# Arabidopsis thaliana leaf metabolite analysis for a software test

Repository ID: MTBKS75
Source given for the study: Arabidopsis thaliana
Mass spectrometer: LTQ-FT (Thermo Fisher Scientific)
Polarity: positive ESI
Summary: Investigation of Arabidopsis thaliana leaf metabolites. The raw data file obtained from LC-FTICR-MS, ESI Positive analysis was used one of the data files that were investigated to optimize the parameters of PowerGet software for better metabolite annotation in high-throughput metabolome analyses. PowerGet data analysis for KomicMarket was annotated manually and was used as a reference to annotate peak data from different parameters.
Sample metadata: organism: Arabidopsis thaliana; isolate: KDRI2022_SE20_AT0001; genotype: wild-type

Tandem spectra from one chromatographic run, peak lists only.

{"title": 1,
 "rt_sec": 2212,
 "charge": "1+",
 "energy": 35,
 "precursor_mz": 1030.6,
 "productMz": [411.2, 620.4, 715.8, 761.3, 773.5, 793.5, 848.1, 858.3, 870.5, 918.2, 944.5, 970.6, 986.8, 998.8, 1012.6],
 "y": [5, 20, 11, 23, 33, 40, 20, 45, 10, 12, 100, 73, 20, 45, 31]}

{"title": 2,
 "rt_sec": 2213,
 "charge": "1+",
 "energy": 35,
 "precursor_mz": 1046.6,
 "productMz": [347.4, 442.7, 590.5, 592.4, 610.3, 676.8, 695.3, 703.0, 704.3, 716.3, 720.6, 760.4, 820.8, 884.4, 897.3, 904.2, 926.5, 968.3, 1014.7, 1028.6, 1029.4],
 "y": [28, 12, 25, 30, 6, 21, 27, 100, 15, 45, 7, 10, 13, 87, 23, 6, 38, 22, 70, 15, 12]}

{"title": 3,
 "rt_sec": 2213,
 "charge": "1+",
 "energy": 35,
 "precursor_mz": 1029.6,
 "productMz": [519.5, 736.4, 833.3, 867.3],
 "y": [100, 53, 30, 33]}

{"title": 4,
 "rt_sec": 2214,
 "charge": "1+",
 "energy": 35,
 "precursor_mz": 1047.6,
 "productMz": [315.4, 346.9, 386.8, 421.2, 457.0, 532.6, 534.4, 623.6, 641.6, 644.4, 669.2, 689.8, 696.2, 739.8, 789.0, 804.0, 815.7, 821.3, 867.0, 877.6, 885.4, 887.6, 955.1, 962.5, 966.1, 969.7, 989.9, 1015.2, 1029.3],
 "y": [26, 6, 9, 6, 12, 46, 41, 12, 5, 6, 10, 15, 69, 8, 5, 60, 17, 10, 19, 25, 20, 14, 72, 25, 16, 16, 16, 69, 100]}

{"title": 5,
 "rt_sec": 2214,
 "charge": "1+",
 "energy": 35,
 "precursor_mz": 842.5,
 "productMz": [277.4, 293.0, 347.2, 368.1, 369.2, 377.1, 481.3, 501.4, 503.6, 516.9, 534.3, 539.7, 566.9, 579.4, 597.2, 611.3, 622.6, 645.2, 646.6, 671.4, 681.3, 696.3, 730.5, 738.8, 743.4, 749.6, 759.7, 764.1, 779.0, 780.7, 783.8, 803.5, 806.7, 813.3, 823.6, 824.3],
 "y": [24, 20, 28, 31, 19, 21, 30, 16, 17, 19, 28, 18, 21, 22, 21, 36, 18, 15, 15, 21, 18, 28, 35, 53, 31, 27, 51, 32, 29, 23, 18, 37, 100, 30, 47, 84]}

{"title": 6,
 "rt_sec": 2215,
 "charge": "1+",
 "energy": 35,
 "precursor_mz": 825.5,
 "productMz": [245.4, 275.2, 291.4, 333.3, 349.1, 426.4, 441.3, 468.5, 513.3, 527.2, 553.3, 563.4, 564.2, 593.4, 611.2, 623.3, 627.3, 629.0, 663.2, 664.2, 665.1, 686.4, 694.9, 695.8, 710.2, 733.2, 737.2, 751.4, 767.3, 772.4, 776.2, 784.5, 789.4, 791.4, 803.0, 807.1],
 "y": [31, 13, 19, 15, 41, 12, 15, 15, 19, 18, 42, 17, 13, 19, 94, 13, 24, 18, 100, 31, 16, 20, 56, 12, 18, 19, 19, 98, 15, 14, 20, 12, 17, 22, 17, 74]}

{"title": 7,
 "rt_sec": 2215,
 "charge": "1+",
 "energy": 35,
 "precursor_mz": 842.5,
 "productMz": [351.0, 439.2, 500.6, 505.6, 523.5, 526.6, 533.0, 550.1, 551.6, 559.6, 578.9, 591.0, 605.1, 636.6, 657.0, 660.3, 661.3, 671.5, 680.0, 685.3, 694.2, 695.4, 726.6, 744.3, 760.6, 777.3, 779.0, 783.4, 799.3, 805.1, 806.4, 810.6, 812.7, 819.8, 823.5, 824.3],
 "y": [41, 83, 39, 44, 17, 29, 26, 17, 63, 21, 31, 28, 27, 17, 20, 17, 23, 17, 36, 20, 31, 19, 59, 35, 53, 85, 31, 56, 35, 78, 100, 53, 25, 24, 51, 52]}

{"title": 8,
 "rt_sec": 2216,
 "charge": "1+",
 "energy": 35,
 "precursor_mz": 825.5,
 "productMz": [255.1, 275.3, 332.2, 334.0, 349.2, 396.2, 415.2, 432.3, 451.5, 457.4, 481.3, 511.3, 513.3, 515.7, 517.4, 581.2, 607.4, 609.3, 611.3, 617.8, 629.2, 631.3, 663.2, 664.2, 680.8, 687.5, 694.9, 699.4, 729.9, 744.1, 751.5, 773.3, 786.5, 793.4, 807.6, 809.4],
 "y": [11, 11, 8, 8, 10, 13, 7, 47, 9, 25, 7, 9, 15, 7, 9, 13, 9, 9, 9, 19, 12, 8, 34, 10, 12, 8, 33, 7, 8, 20, 100, 14, 12, 10, 42, 27]}

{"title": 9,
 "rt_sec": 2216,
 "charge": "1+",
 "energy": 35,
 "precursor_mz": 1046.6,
 "productMz": [519.3, 534.5, 549.4, 695.2, 722.2, 754.2, 755.4, 782.5, 818.4, 884.5, 956.3, 983.4],
 "y": [27, 10, 20, 28, 27, 9, 56, 100, 9, 24, 29, 30]}

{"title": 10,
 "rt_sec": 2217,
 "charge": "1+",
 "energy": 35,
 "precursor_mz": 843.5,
 "productMz": [251.1, 315.0, 331.1, 397.2, 404.8, 431.3, 432.2, 455.5, 499.2, 505.2, 507.3, 519.3, 533.5, 534.2, 551.2, 565.4, 567.2, 619.5, 651.2, 669.7, 717.3, 721.6, 737.0, 753.2, 757.6, 775.7, 783.2, 797.7, 799.6, 807.6, 811.1, 813.5, 825.4],
 "y": [18, 11, 17, 8, 20, 19, 61, 8, 33, 39, 24, 27, 100, 27, 54, 21, 9, 47, 23, 9, 39, 25, 8, 45, 6, 11, 42, 17, 30, 23, 23, 6, 69]}

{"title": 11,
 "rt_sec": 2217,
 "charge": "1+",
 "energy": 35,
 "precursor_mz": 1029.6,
 "productMz": [569.0, 703.2, 738.0, 752.1, 797.8, 805.6, 858.4, 866.8],
 "y": [63, 23, 80, 25, 30, 47, 47, 100]}

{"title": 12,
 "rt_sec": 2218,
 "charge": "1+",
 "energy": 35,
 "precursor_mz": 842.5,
 "productMz": [319.1, 424.4, 505.0, 533.3, 579.6, 614.0, 616.2, 618.2, 635.5, 644.5, 710.5, 717.5, 723.7, 755.4, 777.0, 796.4, 810.5],
 "y": [15, 76, 25, 100, 44, 62, 14, 35, 56, 85, 33, 11, 59, 26, 21, 29, 53]}

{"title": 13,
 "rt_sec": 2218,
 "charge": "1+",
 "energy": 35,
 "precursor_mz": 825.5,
 "productMz": [275.2, 331.1, 332.3, 349.2, 379.2, 384.3, 411.2, 425.7, 429.3, 432.8, 456.4, 464.8, 473.0, 484.5, 528.4, 535.1, 538.4, 553.5, 571.4, 596.2, 603.3, 604.9, 616.1, 627.5, 640.4, 645.4, 647.4, 662.9, 664.3, 685.8, 694.7, 695.4, 760.0, 786.6, 793.5, 807.2],
 "y": [54, 16, 24, 40, 22, 22, 64, 19, 20, 42, 60, 18, 15, 31, 33, 16, 36, 32, 24, 28, 14, 42, 23, 25, 33, 52, 100, 15, 47, 78, 29, 47, 47, 75, 77, 69]}

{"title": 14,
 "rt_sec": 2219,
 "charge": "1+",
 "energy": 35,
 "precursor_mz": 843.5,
 "productMz": [289.4, 332.3, 348.8, 357.5, 373.4, 399.0, 418.6, 431.2, 432.2, 480.1, 505.4, 510.3, 532.7, 551.3, 579.4, 583.1, 591.1, 633.3, 645.2, 648.5, 657.0, 663.2, 681.1, 681.8, 686.1, 699.4, 701.7, 717.0, 752.3, 753.2, 769.5, 774.4, 794.2, 799.4, 802.8, 825.3],
 "y": [19, 10, 25, 21, 11, 44, 11, 49, 100, 38, 43, 39, 33, 51, 20, 50, 27, 21, 69, 11, 25, 11, 32, 38, 12, 13, 23, 21, 35, 24, 20, 19, 29, 17, 25, 43]}

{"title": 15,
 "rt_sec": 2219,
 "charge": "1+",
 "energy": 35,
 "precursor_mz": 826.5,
 "productMz": [278.4, 350.3, 371.3, 472.1, 478.2, 495.8, 503.1, 534.3, 551.7, 570.3, 595.0, 603.2, 613.5, 680.5, 695.0, 695.9, 752.0, 765.4, 794.8, 808.2],
 "y": [13, 16, 45, 20, 64, 47, 74, 57, 100, 81, 52, 12, 76, 43, 97, 74, 55, 77, 45, 67]}

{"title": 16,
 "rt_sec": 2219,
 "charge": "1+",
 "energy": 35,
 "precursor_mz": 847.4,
 "productMz": [315.2, 357.2, 371.1, 429.2, 443.2, 469.2, 485.2, 499.2, 515.2, 523.3, 533.3, 537.3, 539.1, 549.2, 551.2, 555.2, 578.4, 579.3, 580.2, 591.3, 592.3, 593.3, 605.2, 619.2, 620.2, 633.3, 647.4, 648.4, 665.4, 677.1, 689.3, 703.4, 731.3, 761.3, 787.3, 829.4],
 "y": [10, 20, 6, 15, 8, 20, 10, 25, 38, 27, 27, 15, 7, 12, 7, 9, 7, 90, 30, 10, 6, 6, 100, 27, 6, 8, 44, 28, 24, 8, 81, 12, 12, 36, 6, 67]}

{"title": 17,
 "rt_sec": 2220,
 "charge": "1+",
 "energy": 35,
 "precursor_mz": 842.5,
 "productMz": [311.2, 515.3, 533.2, 551.5, 729.3, 732.7, 736.1, 796.4, 812.6],
 "y": [37, 20, 100, 38, 24, 18, 19, 21, 8]}

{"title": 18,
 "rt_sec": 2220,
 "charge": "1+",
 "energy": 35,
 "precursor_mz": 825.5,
 "productMz": [265.3, 293.2, 349.2, 353.4, 366.9, 373.0, 388.0, 412.0, 412.7, 432.8, 457.1, 473.3, 503.8, 505.3, 517.7, 528.9, 533.1, 547.4, 569.2, 613.7, 625.5, 649.1, 653.6, 657.3, 663.2, 680.3, 690.3, 694.7, 703.3, 711.1, 725.7, 786.6, 789.5, 793.3, 797.2, 807.4],
 "y": [11, 23, 39, 42, 24, 50, 19, 47, 23, 59, 14, 13, 27, 23, 39, 17, 64, 13, 29, 17, 11, 25, 20, 25, 23, 100, 13, 19, 12, 28, 26, 26, 14, 65, 11, 50]}

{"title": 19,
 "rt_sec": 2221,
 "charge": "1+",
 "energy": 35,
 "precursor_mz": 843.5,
 "productMz": [246.2, 293.2, 351.2, 415.3, 498.9, 505.3, 517.3, 531.6, 533.3, 534.4, 551.1, 575.0, 579.1, 609.2, 636.0, 663.8, 696.5, 700.3, 731.7, 747.3, 783.4, 785.4, 787.2, 792.2, 825.3],
 "y": [8, 10, 40, 23, 21, 27, 17, 11, 100, 16, 11, 12, 34, 24, 13, 31, 9, 16, 19, 34, 60, 12, 18, 30, 55]}

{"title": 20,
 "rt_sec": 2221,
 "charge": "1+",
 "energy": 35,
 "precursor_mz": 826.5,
 "productMz": [294.2, 383.2, 531.3, 535.1, 563.4, 566.6, 567.3, 581.6, 582.5, 584.6, 600.2, 610.3, 619.3, 664.6, 668.3, 680.4, 690.5, 708.4, 744.4, 753.3, 763.2, 776.4, 780.6, 791.2, 817.0],
 "y": [12, 10, 38, 19, 14, 7, 11, 9, 17, 17, 11, 6, 13, 15, 26, 37, 10, 15, 100, 49, 9, 33, 16, 8, 41]}

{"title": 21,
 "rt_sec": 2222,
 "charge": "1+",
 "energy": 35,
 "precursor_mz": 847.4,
 "productMz": [357.2, 371.2, 373.1, 427.2, 429.2, 443.1, 469.3, 485.2, 499.2, 515.2, 523.2, 525.4, 533.3, 537.2, 539.4, 549.2, 555.2, 579.2, 580.2, 591.2, 593.3, 605.3, 619.3, 633.2, 647.2, 648.3, 661.3, 665.3, 677.4, 689.3, 703.3, 731.5, 761.4, 787.4, 801.4, 829.3],
 "y": [15, 7, 5, 7, 16, 7, 17, 9, 22, 34, 22, 6, 27, 12, 6, 7, 6, 82, 36, 5, 6, 100, 26, 7, 31, 31, 6, 20, 7, 77, 10, 10, 30, 6, 5, 61]}

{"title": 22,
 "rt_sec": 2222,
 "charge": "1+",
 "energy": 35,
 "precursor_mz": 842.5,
 "productMz": [243.3, 329.3, 347.4, 349.1, 356.6, 377.1, 396.3, 413.3, 533.5, 551.2, 584.3, 624.7, 628.3, 795.5, 809.9, 825.5],
 "y": [14, 16, 32, 23, 37, 24, 14, 17, 16, 100, 28, 33, 28, 21, 57, 12]}

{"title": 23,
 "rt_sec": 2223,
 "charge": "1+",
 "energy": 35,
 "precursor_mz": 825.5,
 "productMz": [273.5, 293.4, 310.0, 328.7, 332.4, 349.2, 365.1, 367.2, 380.4, 392.8, 413.2, 432.6, 472.1, 485.1, 503.3, 533.0, 535.4, 566.9, 568.1, 581.3, 606.8, 611.4, 624.9, 627.4, 635.5, 647.3, 653.2, 655.4, 681.2, 687.4, 694.5, 711.4, 781.6, 793.1, 797.3, 807.6],
 "y": [35, 19, 21, 32, 42, 38, 17, 35, 26, 42, 36, 100, 19, 49, 25, 17, 29, 11, 15, 44, 10, 37, 19, 9, 36, 33, 57, 32, 20, 11, 32, 31, 24, 51, 33, 40]}

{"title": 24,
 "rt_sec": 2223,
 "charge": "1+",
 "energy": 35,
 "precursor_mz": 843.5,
 "productMz": [279.0, 395.0, 422.1, 457.2, 505.3, 506.1, 507.5, 533.2, 534.3, 545.5, 551.5, 579.2, 580.1, 629.5, 644.5, 668.0, 681.5, 705.2, 715.9, 720.3, 723.7, 729.5, 733.1, 740.5, 760.3, 765.7, 769.3, 773.6, 780.4, 796.7, 797.3, 806.4, 807.4, 813.3, 824.3, 825.0],
 "y": [17, 19, 19, 13, 56, 10, 27, 23, 7, 14, 12, 16, 18, 17, 22, 24, 43, 7, 24, 8, 100, 11, 17, 10, 10, 11, 12, 10, 6, 23, 15, 13, 8, 10, 67, 21]}

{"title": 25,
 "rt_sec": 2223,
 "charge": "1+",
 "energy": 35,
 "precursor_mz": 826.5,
 "productMz": [245.3, 344.0, 349.0, 405.4, 432.2, 433.1, 513.1, 569.5, 612.6, 626.5, 656.4, 715.3, 742.8, 744.1, 751.9, 767.7, 781.4, 798.4, 808.5],
 "y": [10, 32, 9, 31, 21, 57, 84, 27, 22, 22, 29, 31, 100, 79, 25, 63, 18, 38, 33]}

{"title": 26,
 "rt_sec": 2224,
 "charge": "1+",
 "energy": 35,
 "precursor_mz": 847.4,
 "productMz": [315.1, 357.1, 371.1, 429.2, 443.1, 469.3, 485.3, 499.3, 515.3, 523.2, 533.3, 537.2, 539.3, 549.2, 555.3, 577.5, 579.2, 580.3, 591.4, 605.2, 619.2, 633.4, 647.4, 648.3, 661.4, 665.4, 677.4, 689.4, 703.3, 719.3, 731.4, 745.2, 761.4, 785.4, 787.3, 829.4],
 "y": [8, 23, 10, 14, 8, 22, 14, 17, 33, 25, 41, 15, 6, 8, 10, 6, 87, 37, 12, 100, 30, 6, 36, 35, 8, 25, 11, 71, 16, 8, 12, 8, 38, 6, 6, 59]}

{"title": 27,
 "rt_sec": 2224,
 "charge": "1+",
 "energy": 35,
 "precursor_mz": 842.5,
 "productMz": [350.3, 445.1, 485.5, 503.3, 519.1, 539.5, 540.4, 549.2, 551.3, 560.4, 595.7, 681.1, 712.7, 756.7, 766.7, 797.6],
 "y": [28, 14, 16, 32, 12, 35, 19, 53, 100, 44, 39, 25, 15, 64, 11, 26]}

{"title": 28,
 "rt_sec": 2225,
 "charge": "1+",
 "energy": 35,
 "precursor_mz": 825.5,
 "productMz": [243.3, 261.6, 293.2, 341.9, 349.4, 365.2, 367.2, 387.8, 389.2, 396.2, 411.7, 432.3, 476.5, 491.3, 499.3, 511.4, 547.4, 551.4, 575.2, 581.7, 593.6, 605.2, 607.3, 611.2, 617.2, 628.0, 653.4, 663.5, 677.4, 680.6, 696.8, 752.8, 786.2, 786.8, 807.6, 808.6],
 "y": [27, 11, 17, 41, 47, 20, 8, 39, 38, 11, 24, 23, 25, 100, 23, 24, 91, 24, 9, 10, 30, 16, 28, 19, 15, 32, 81, 71, 24, 5, 60, 18, 9, 42, 53, 12]}

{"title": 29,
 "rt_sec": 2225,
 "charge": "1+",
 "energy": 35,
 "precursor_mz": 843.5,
 "productMz": [276.6, 285.3, 311.1, 315.0, 338.1, 349.4, 389.4, 425.2, 431.4, 432.3, 438.2, 493.0, 497.4, 499.4, 505.0, 533.4, 535.6, 551.3, 559.3, 566.9, 570.3, 594.2, 602.4, 613.3, 641.2, 647.3, 689.5, 696.4, 703.5, 717.4, 755.6, 757.6, 793.2, 799.3, 813.4, 825.4],
 "y": [15, 15, 12, 8, 8, 38, 12, 17, 7, 31, 33, 25, 6, 11, 19, 48, 12, 60, 15, 9, 16, 30, 9, 12, 12, 13, 7, 46, 13, 11, 9, 11, 8, 8, 9, 100]}

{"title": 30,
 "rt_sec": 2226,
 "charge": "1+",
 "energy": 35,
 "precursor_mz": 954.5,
 "productMz": [317.3, 346.3, 356.2, 379.3, 428.9, 488.6, 525.5, 533.3, 534.4, 535.0, 542.2, 601.5, 605.5, 643.1, 644.2, 645.0, 679.0, 707.2, 713.3, 714.3, 741.8, 756.6, 768.4, 772.3, 790.4, 792.4, 793.5, 816.7, 839.3, 863.3, 883.0, 884.2, 922.8, 935.5, 936.5, 938.5],
 "y": [14, 38, 22, 19, 15, 27, 15, 16, 80, 21, 55, 16, 26, 12, 32, 17, 46, 19, 17, 22, 17, 22, 18, 14, 23, 74, 100, 20, 46, 14, 13, 13, 12, 20, 57, 24]}
